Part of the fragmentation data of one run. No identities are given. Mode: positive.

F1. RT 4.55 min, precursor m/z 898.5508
|mass/charge|rel_int|
|-----|-----|
|74.097|100|
|132.055|4|
|147.186|19|
|183.162|77|
|184.165|5|
|185.159|71|
|294.224|9|
|403.289|19|
|405.287|21|

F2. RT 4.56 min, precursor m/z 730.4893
|mass/charge|rel_int|
|-----|-----|
|74.097|100|
|147.186|13|
|183.162|85|
|185.159|17|

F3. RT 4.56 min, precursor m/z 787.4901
|mass/charge|rel_int|
|-----|-----|
|74.097|100|
|132.056|5|
|147.186|13|
|183.162|78|
|185.159|45|
|224.280|5|
|294.225|6|
|403.293|7|
|405.289|6|

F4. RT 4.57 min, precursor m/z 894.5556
|mass/charge|rel_int|
|-----|-----|
|74.097|85|
|147.186|17|
|183.162|100|
|185.159|35|
|292.229|5|
|294.224|5|
|401.294|17|
|403.291|22|
|405.288|4|

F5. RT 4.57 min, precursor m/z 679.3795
|mass/charge|rel_int|
|-----|-----|
|74.097|66|
|96.079|8|
|132.055|100|
|134.052|18|
|183.162|21|
|185.159|7|
|205.144|13|
|241.121|13|
|350.185|8|
|352.182|7|

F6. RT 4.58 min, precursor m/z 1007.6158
|mass/charge|rel_int|
|-----|-----|
|74.097|92|
|147.186|23|
|183.162|100|
|185.159|79|
|294.223|8|
|303.334|12|
|309.927|6|
|401.294|7|
|403.292|41|
|405.290|30|

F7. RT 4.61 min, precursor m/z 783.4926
|mass/charge|rel_int|
|-----|-----|
|74.097|94|
|147.185|16|
|183.163|100|
|185.160|16|
|292.227|7|
|401.297|9|
|403.290|7|

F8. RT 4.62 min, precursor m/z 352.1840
|mass/charge|rel_int|
|-----|-----|
|74.097|100|
|96.079|14|
|132.055|51|
|134.053|16|

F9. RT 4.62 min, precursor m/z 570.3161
|mass/charge|rel_int|
|-----|-----|
|74.097|71|
|96.079|11|
|132.055|100|
|134.052|25|
|183.162|11|
|205.143|10|
|241.121|5|
|303.332|4|

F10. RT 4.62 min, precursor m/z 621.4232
|mass/charge|rel_int|
|-----|-----|
|74.097|100|
|147.186|8|
|183.162|49|
|185.159|12|

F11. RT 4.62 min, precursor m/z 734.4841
|mass/charge|rel_int|
|-----|-----|
|74.097|100|
|147.186|13|
|183.162|50|
|185.159|48|

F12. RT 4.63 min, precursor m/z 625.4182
|mass/charge|rel_int|
|-----|-----|
|74.097|100|
|147.186|8|
|183.162|28|
|185.159|36|

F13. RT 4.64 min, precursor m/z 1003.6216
|mass/charge|rel_int|
|-----|-----|
|74.097|66|
|147.186|17|
|183.162|100|
|185.159|30|
|217.929|9|
|292.229|7|
|401.294|28|
|403.291|32|
|405.288|6|

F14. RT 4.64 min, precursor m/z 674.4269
|mass/charge|rel_int|
|-----|-----|
|74.097|100|
|147.186|15|
|183.162|80|
|185.159|16|
|292.228|4|

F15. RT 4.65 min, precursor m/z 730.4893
|mass/charge|rel_int|
|-----|-----|
|74.097|100|
|147.186|13|
|183.162|87|
|185.159|17|
|292.228|4|

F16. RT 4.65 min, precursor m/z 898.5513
|mass/charge|rel_int|
|-----|-----|
|74.097|100|
|132.056|5|
|147.186|18|
|183.162|74|
|184.165|7|
|185.159|68|
|221.777|7|
|294.226|8|
|403.290|19|
|405.291|18|

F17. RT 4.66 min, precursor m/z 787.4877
|mass/charge|rel_int|
|-----|-----|
|74.097|100|
|132.055|4|
|147.186|15|
|183.162|72|
|185.160|50|
|401.294|4|
|403.288|10|
|405.288|7|
|537.232|5|

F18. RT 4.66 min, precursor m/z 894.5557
|mass/charge|rel_int|
|-----|-----|
|74.097|89|
|147.185|16|
|183.162|100|
|185.159|31|
|292.228|7|
|294.225|5|
|401.293|15|
|403.291|22|
|405.289|5|

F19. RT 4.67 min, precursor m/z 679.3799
|mass/charge|rel_int|
|-----|-----|
|74.097|63|
|96.079|9|
|132.055|100|
|134.052|19|
|183.162|20|
|185.160|7|
|205.145|16|
|241.121|10|
|243.118|7|
|350.187|7|

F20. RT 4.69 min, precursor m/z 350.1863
|mass/charge|rel_int|
|-----|-----|
|74.097|100|
|96.079|13|
|107.049|7|
|112.978|5|
|132.055|54|
|226.787|5|
|244.265|7|
|314.305|9|

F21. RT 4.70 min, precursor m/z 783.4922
|mass/charge|rel_int|
|-----|-----|
|74.097|93|
|147.185|18|
|183.162|100|
|185.160|16|
|219.867|5|
|292.227|8|
|401.294|11|
|403.289|7|

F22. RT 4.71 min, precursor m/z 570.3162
|mass/charge|rel_int|
|-----|-----|
|74.097|67|
|96.079|11|
|132.055|100|
|134.052|22|
|183.163|11|
|205.145|10|
|241.120|4|
|303.309|4|
|303.346|4|

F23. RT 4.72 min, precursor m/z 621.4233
|mass/charge|rel_int|
|-----|-----|
|74.097|100|
|147.186|10|
|183.162|50|
|185.159|12|

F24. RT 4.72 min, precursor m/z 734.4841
|mass/charge|rel_int|
|-----|-----|
|59.050|7|
|74.097|100|
|147.186|12|
|183.162|51|
|185.159|48|

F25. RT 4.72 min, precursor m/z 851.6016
|mass/charge|rel_int|
|-----|-----|
|74.097|100|
|217.239|16|
|413.341|21|

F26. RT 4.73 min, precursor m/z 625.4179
|mass/charge|rel_int|
|-----|-----|
|74.097|100|
|147.186|9|
|183.162|26|
|185.159|36|

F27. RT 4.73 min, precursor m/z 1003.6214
|mass/charge|rel_int|
|-----|-----|
|74.097|60|
|147.186|14|
|183.162|100|
|185.159|27|
|294.224|5|
|401.293|24|
|403.291|27|
|405.287|4|

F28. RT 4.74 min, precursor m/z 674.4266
|mass/charge|rel_int|
|-----|-----|
|74.097|100|
|147.186|15|
|183.162|76|
|185.159|14|
|217.778|12|

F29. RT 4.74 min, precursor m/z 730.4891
|mass/charge|rel_int|
|-----|-----|
|74.097|100|
|147.186|13|
|183.162|86|
|185.159|17|

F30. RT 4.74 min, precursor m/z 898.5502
|mass/charge|rel_int|
|-----|-----|
|74.097|100|
|147.186|18|
|183.162|80|
|184.165|5|
|185.159|74|
|294.226|7|
|403.292|21|
|405.288|18|
|407.285|4|

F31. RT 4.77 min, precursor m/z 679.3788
|mass/charge|rel_int|
|-----|-----|
|74.097|59|
|96.079|8|
|132.055|100|
|134.052|19|
|183.162|20|
|185.159|8|
|205.144|15|
|241.121|14|
|243.118|7|
|350.188|9|

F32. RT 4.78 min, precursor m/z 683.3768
|mass/charge|rel_int|
|-----|-----|
|74.097|98|
|96.079|18|
|132.055|100|
|134.052|92|
|183.163|15|
|185.159|18|
|205.144|14|
|207.140|9|
|243.118|21|
|352.185|12|

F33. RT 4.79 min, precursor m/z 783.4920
|mass/charge|rel_int|
|-----|-----|
|74.097|100|
|147.186|17|
|183.162|100|
|185.160|16|
|292.227|8|
|401.292|12|
|403.291|9|

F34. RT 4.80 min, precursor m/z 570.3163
|mass/charge|rel_int|
|-----|-----|
|74.097|73|
|96.079|13|
|132.055|100|
|134.052|23|
|183.162|12|
|205.144|11|
|241.121|6|
|303.325|6|

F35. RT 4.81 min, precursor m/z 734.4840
|mass/charge|rel_int|
|-----|-----|
|74.097|100|
|147.186|14|
|183.162|52|
|185.159|48|

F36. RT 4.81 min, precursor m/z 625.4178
|mass/charge|rel_int|
|-----|-----|
|74.097|100|
|147.186|9|
|183.162|26|
|185.159|35|

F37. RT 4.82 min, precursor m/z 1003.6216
|mass/charge|rel_int|
|-----|-----|
|74.097|59|
|147.186|15|
|183.162|100|
|185.160|27|
|292.227|6|
|401.294|26|
|403.291|28|
|405.288|5|

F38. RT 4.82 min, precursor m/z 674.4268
|mass/charge|rel_int|
|-----|-----|
|74.097|100|
|147.186|13|
|183.163|74|
|185.160|15|
|217.786|7|

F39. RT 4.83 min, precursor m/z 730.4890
|mass/charge|rel_int|
|-----|-----|
|74.097|100|
|147.186|13|
|183.162|85|
|185.159|17|

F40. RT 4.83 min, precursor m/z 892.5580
|mass/charge|rel_int|
|-----|-----|
|74.097|67|
|147.186|14|
|183.162|100|
|185.160|14|
|292.228|8|
|401.294|23|
|403.292|13|

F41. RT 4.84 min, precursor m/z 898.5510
|mass/charge|rel_int|
|-----|-----|
|74.097|100|
|132.055|5|
|147.186|17|
|183.162|79|
|184.166|5|
|185.159|72|
|186.162|7|
|294.225|8|
|403.292|20|
|405.289|22|

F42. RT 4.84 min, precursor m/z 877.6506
|mass/charge|rel_int|
|-----|-----|
|74.097|100|
|303.323|5|
|366.303|11|
|439.392|6|

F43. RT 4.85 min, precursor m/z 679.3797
|mass/charge|rel_int|
|-----|-----|
|74.097|68|
|96.079|8|
|132.055|100|
|134.052|19|
|183.162|23|
|185.159|7|
|205.144|16|
|241.121|12|
|350.188|8|
|352.183|6|

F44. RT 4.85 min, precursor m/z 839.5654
|mass/charge|rel_int|
|-----|-----|
|74.097|35|
|110.078|3|
|147.186|4|
|183.162|42|
|185.159|6|
|292.226|4|
|301.943|4|
|401.290|5|
|403.291|4|
|839.570|100|

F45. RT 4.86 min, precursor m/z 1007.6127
|mass/charge|rel_int|
|-----|-----|
|74.097|87|
|147.186|20|
|183.162|100|
|185.159|75|
|218.030|31|
|224.911|7|
|303.315|8|
|401.292|7|
|403.291|36|
|405.288|32|

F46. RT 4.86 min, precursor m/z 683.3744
|mass/charge|rel_int|
|-----|-----|
|74.097|86|
|96.079|15|
|132.055|96|
|134.052|100|
|183.162|18|
|185.159|17|
|207.141|18|
|243.118|20|
|303.321|14|
|354.179|14|

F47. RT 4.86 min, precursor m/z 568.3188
|mass/charge|rel_int|
|-----|-----|
|74.097|69|
|96.079|10|
|132.055|100|
|183.162|12|
|205.145|12|
|220.204|6|
|220.228|5|
|241.121|9|

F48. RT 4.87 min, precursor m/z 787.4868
|mass/charge|rel_int|
|-----|-----|
|74.097|100|
|132.055|5|
|147.186|15|
|183.162|61|
|184.167|5|
|185.159|48|
|294.226|5|
|303.332|6|
|403.291|5|
|405.289|6|

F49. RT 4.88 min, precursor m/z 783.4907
|mass/charge|rel_int|
|-----|-----|
|74.097|83|
|147.186|17|
|183.162|100|
|185.159|16|
|292.229|8|
|303.337|5|
|401.294|10|
|403.293|8|

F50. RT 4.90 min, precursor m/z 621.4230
|mass/charge|rel_int|
|-----|-----|
|74.097|100|
|147.186|10|
|183.162|51|
|185.159|13|

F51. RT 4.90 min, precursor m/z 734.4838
|mass/charge|rel_int|
|-----|-----|
|74.097|100|
|147.186|14|
|183.162|51|
|185.159|50|

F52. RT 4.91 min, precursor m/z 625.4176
|mass/charge|rel_int|
|-----|-----|
|74.097|100|
|147.186|9|
|183.162|26|
|185.159|36|

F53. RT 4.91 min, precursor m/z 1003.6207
|mass/charge|rel_int|
|-----|-----|
|74.097|70|
|147.186|15|
|183.162|100|
|185.159|27|
|292.227|9|
|294.225|5|
|401.294|27|
|403.292|34|
|405.287|5|

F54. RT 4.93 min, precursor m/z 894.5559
|mass/charge|rel_int|
|-----|-----|
|74.097|86|
|147.186|16|
|183.162|100|
|185.159|33|
|292.228|6|
|294.226|6|
|401.294|17|
|403.291|23|
|405.287|5|

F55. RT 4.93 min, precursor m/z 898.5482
|mass/charge|rel_int|
|-----|-----|
|74.097|100|
|132.055|4|
|147.186|10|
|183.162|56|
|184.166|6|
|185.159|51|
|218.032|12|
|294.224|5|
|403.289|11|
|405.290|14|

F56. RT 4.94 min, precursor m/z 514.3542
|mass/charge|rel_int|
|-----|-----|
|74.097|100|
|147.186|7|
|183.163|16|
|185.159|15|
|330.202|6|

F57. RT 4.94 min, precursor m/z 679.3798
|mass/charge|rel_int|
|-----|-----|
|74.097|76|
|96.079|9|
|132.055|100|
|134.052|20|
|183.162|20|
|205.144|12|
|241.121|12|
|243.118|7|
|350.187|7|
|352.184|8|

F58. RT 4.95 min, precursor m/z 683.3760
|mass/charge|rel_int|
|-----|-----|
|74.097|78|
|96.079|12|
|132.055|63|
|134.052|73|
|183.162|22|
|185.159|13|
|219.922|18|
|243.118|14|
|352.182|12|
|364.186|100|

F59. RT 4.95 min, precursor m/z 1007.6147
|mass/charge|rel_int|
|-----|-----|
|74.097|97|
|147.185|21|
|183.162|100|
|184.165|6|
|185.159|70|
|286.953|6|
|364.183|6|
|401.292|10|
|403.291|32|
|405.291|30|

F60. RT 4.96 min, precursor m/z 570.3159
|mass/charge|rel_int|
|-----|-----|
|74.097|76|
|96.079|11|
|132.055|100|
|134.052|23|
|183.162|11|
|205.145|9|

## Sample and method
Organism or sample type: Bacillus subtilis
Treatment: sulfamethoxazole
Study: ChemProp2-Xenobiotic Metabolism
